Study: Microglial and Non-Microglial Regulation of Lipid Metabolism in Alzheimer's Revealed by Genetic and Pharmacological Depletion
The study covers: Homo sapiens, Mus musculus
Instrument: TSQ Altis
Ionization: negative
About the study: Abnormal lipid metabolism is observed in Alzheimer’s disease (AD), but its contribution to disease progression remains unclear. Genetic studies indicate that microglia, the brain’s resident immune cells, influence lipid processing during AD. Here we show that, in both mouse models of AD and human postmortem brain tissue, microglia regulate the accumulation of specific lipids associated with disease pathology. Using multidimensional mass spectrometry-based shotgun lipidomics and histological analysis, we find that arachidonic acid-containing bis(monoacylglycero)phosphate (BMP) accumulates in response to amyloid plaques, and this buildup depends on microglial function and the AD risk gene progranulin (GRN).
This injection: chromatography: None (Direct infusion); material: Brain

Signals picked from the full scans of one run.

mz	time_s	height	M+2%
956.5	25	4.8e4	-
998.0	25	4.3e4	-
730.3	26	1.0e5	-
870.0	26	8.6e4	-
813.3	26	8.5e4	-
660.9	26	7.7e4	-
736.0	26	7.6e4	-
877.2	26	7.3e4	-
940.5	26	6.6e4	-
642.4	26	6.6e4	-
622.3	26	6.3e4	-
965.6	26	6.1e4	-
668.5	26	5.7e4	-
779.6	26	1.2e5	-
783.6	26	1.2e5	-
771.5	26	1.0e5	-
707.4	26	8.9e4	-
816.1	26	8.6e4	-
624.8	26	8.2e4	-
637.6	26	8.1e4	-
607.4	26	8.0e4	-
693.8	26	7.6e4	-
912.9	26	7.0e4	-
914.1	26	6.9e4	-
800.3	26	6.9e4	-
919.0	26	6.9e4	-
647.7	26	6.7e4	-
893.6	26	6.1e4	-
616.2	26	5.9e4	-
971.4	26	5.8e4	-
929.6	26	5.3e4	-
995.1	26	5.1e4	-
977.9	26	4.8e4	-
659.0	27	1.2e5	-
872.6	27	8.4e4	-
646.6	27	7.9e4	-
815.7	27	7.8e4	-
631.7	27	7.0e4	-
691.9	27	6.8e4	-
944.7	27	6.7e4	-
620.9	27	6.5e4	-
932.6	27	6.3e4	-
875.4	27	6.0e4	-
618.1	27	5.7e4	-
627.6	27	5.6e4	-
655.8	27	4.5e4	-
786.8	28	1.3e5	-
724.4	28	1.3e5	-
738.9	28	1.1e5	-
862.2	28	9.7e4	-
857.5	28	9.2e4	-
899.5	28	8.7e4	-
900.6	28	8.1e4	-
667.8	28	8.0e4	-
690.3	28	7.8e4	-
906.7	28	6.8e4	-
652.2	28	6.4e4	-
952.4	28	5.9e4	-
979.9	28	4.9e4	-
721.1	29	1.1e5	-
706.6	29	7.3e4	-
656.5	29	7.2e4	-
859.0	29	6.7e4	-
731.8	29	6.4e4	-
633.8	29	5.7e4	-
878.9	29	5.5e4	-
987.6	29	4.6e4	-
714.3	30	9.1e4	-
617.9	30	6.1e4	-
641.5	30	6.0e4	-
904.0	30	5.5e4	-
605.7	30	5.0e4	-
997.4	30	4.8e4	-
969.0	30	4.0e4	-
720.8	30	1.1e5	-
701.1	30	8.4e4	-
608.5	30	8.1e4	-
615.2	30	7.6e4	-
976.1	30	7.1e4	-
799.2	30	7.0e4	-
800.5	30	6.8e4	-
612.1	30	6.5e4	-
654.6	30	6.4e4	-
988.1	30	6.2e4	-
895.9	30	6.1e4	-
653.7	30	5.6e4	-
982.3	30	5.1e4	-
936.8	30	5.0e4	-
872.9	31	9.7e4	-
785.7	31	8.7e4	-
830.1	31	8.2e4	-
695.3	31	8.1e4	-
675.1	31	8.1e4	-
831.0	31	7.6e4	-
676.9	31	7.6e4	-
915.3	31	7.2e4	-
645.4	31	7.0e4	-
931.6	31	7.0e4	-
625.2	31	6.7e4	-
607.0	31	6.5e4	-
649.6	31	5.8e4	-
999.4	31	5.7e4	-
970.7	31	5.0e4	-
712.5	32	8.7e4	-
672.8	32	7.9e4	-
905.8	32	7.0e4	-
922.8	32	6.9e4	-
634.1	32	6.4e4	-
640.6	32	5.8e4	-
985.3	32	4.5e4	-
755.8	33	1.1e5	-
719.4	33	9.1e4	-
961.3	33	7.4e4	-
890.9	33	7.1e4	-
638.1	33	7.1e4	-
665.4	33	7.0e4	-
669.9	33	6.7e4	-
620.1	33	6.4e4	-
667.3	33	6.2e4	-
798.7	34	1.1e5	-
717.4	34	1.0e5	-
735.7	34	8.6e4	-
973.4	34	7.5e4	-
964.3	34	5.8e4	-
606.5	34	5.0e4	-
622.4	34	4.5e4	-
994.4	34	3.9e4	-
720.4	34	1.1e5	-
757.6	34	8.4e4	-
879.3	34	8.1e4	-
849.9	34	7.3e4	-
635.9	34	6.9e4	-
648.0	34	6.4e4	-
663.4	34	6.4e4	-
935.5	34	4.2e4	-
967.6	34	4.1e4	-
660.4	35	7.3e4	-
697.8	35	7.1e4	-
930.7	35	6.6e4	-
621.4	35	6.3e4	-
692.4	35	6.0e4	-
695.7	35	5.1e4	-
934.0	35	5.0e4	-
990.9	35	4.6e4	-
804.4	36	1.3e5	-
645.9	36	9.6e4	-
660.0	36	8.5e4	-
743.8	36	7.9e4	-
644.8	36	7.2e4	-
734.4	36	7.1e4	-
698.5	36	7.0e4	-
643.2	36	6.9e4	-
941.9	36	6.8e4	-
896.5	36	5.9e4	-
951.6	36	5.6e4	-
937.4	36	5.6e4	-
628.1	36	5.1e4	-
928.1	36	4.3e4	-
786.1	37	1.1e5	-
958.8	37	8.3e4	-
690.5	37	7.3e4	-
664.2	37	7.2e4	-
670.9	37	7.0e4	-
714.5	37	6.8e4	-
963.6	37	6.1e4	-
935.8	37	5.7e4	-
638.7	37	5.7e4	-
651.8	37	5.5e4	-
989.4	37	4.9e4	-
754.0	38	1.4e5	-
733.2	38	8.9e4	-
629.0	38	8.0e4	-
803.4	38	6.8e4	-
986.6	38	6.5e4	-
637.4	38	6.0e4	-
633.4	38	5.6e4	-
983.7	38	5.3e4	-
693.4	38	1.7e5	-
771.4	38	1.1e5	-
848.0	38	9.6e4	-
976.5	38	7.4e4	-
715.8	38	7.2e4	-
721.0	38	7.1e4	-
927.6	38	7.0e4	-
649.3	38	7.0e4	-
605.2	38	6.7e4	-
672.7	38	5.7e4	-
825.2	38	5.2e4	-
639.6	38	5.1e4	-
704.9	39	7.7e4	-
878.8	39	6.3e4	-
933.6	39	6.0e4	-
982.9	39	4.9e4	-
917.1	39	4.7e4	-
993.0	39	4.1e4	-
692.9	40	1.3e5	-
811.1	40	1.2e5	-
909.7	40	8.9e4	-
706.4	40	7.5e4	-
960.3	40	7.2e4	-
